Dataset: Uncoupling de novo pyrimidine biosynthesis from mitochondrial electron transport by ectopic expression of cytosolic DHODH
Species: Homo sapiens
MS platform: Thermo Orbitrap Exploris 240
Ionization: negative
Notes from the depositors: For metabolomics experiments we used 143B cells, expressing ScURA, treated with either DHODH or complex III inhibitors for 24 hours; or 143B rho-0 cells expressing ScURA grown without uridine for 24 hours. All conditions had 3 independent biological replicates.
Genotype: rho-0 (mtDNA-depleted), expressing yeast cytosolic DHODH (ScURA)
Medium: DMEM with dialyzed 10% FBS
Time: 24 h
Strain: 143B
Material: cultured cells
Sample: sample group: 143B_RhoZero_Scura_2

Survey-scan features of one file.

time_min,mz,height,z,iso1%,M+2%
21.69,60.009,2.5e5,-,-,-
21.69,334.896,1.8e5,-,-,-
21.70,237.134,1.8e5,-,-,-
21.74,87.045,2.3e5,-,-,-
21.74,205.160,1.9e5,-,-,-
21.74,143.071,1.7e5,-,-,-
21.74,184.968,1.5e5,-,-,-
21.75,269.248,1.3e5,-,-,-
21.77,178.903,2.1e5,-,-,-
21.77,281.161,1.3e5,-,-,-
21.78,182.964,6.6e5,-,-,-
21.85,165.041,1.6e5,-,-,-
21.88,269.249,1.8e5,-,-,-
21.91,199.000,2.4e5,-,-,-
21.91,162.982,1.8e5,-,-,-
21.91,115.004,1.4e5,-,-,-
21.93,244.906,1.9e5,-,-,-
21.94,101.024,3.0e5,-,-,-
21.94,157.087,1.6e5,-,-,-
21.96,98.025,3.8e5,-,-,-
21.98,297.244,2.2e5,-,-,-
21.98,60.968,1.8e5,-,-,-
21.98,61.005,1.5e5,-,-,-
21.99,61.000,7.0e5,-,-,-
21.99,140.978,1.4e5,-,-,-
22.01,241.217,2.1e5,-,-,-
22.01,238.128,1.4e5,-,-,-
22.02,85.030,2.8e5,-,-,-
22.02,98.967,1.4e5,-,-,-
22.04,325.184,2.6e5,-,-,-
22.07,61.005,1.7e5,-,-,-
22.07,178.903,1.4e5,-,-,-
22.10,165.041,1.8e5,-,-,-
22.10,285.271,1.6e5,-,-,-
22.12,73.030,7.5e5,-,-,-
22.12,60.986,7.0e5,-,-,-
22.12,61.000,4.1e5,-,-,-
22.14,143.108,1.8e5,-,-,-
22.17,91.022,7.8e5,-,-,-
22.17,87.045,2.4e5,-,-,-
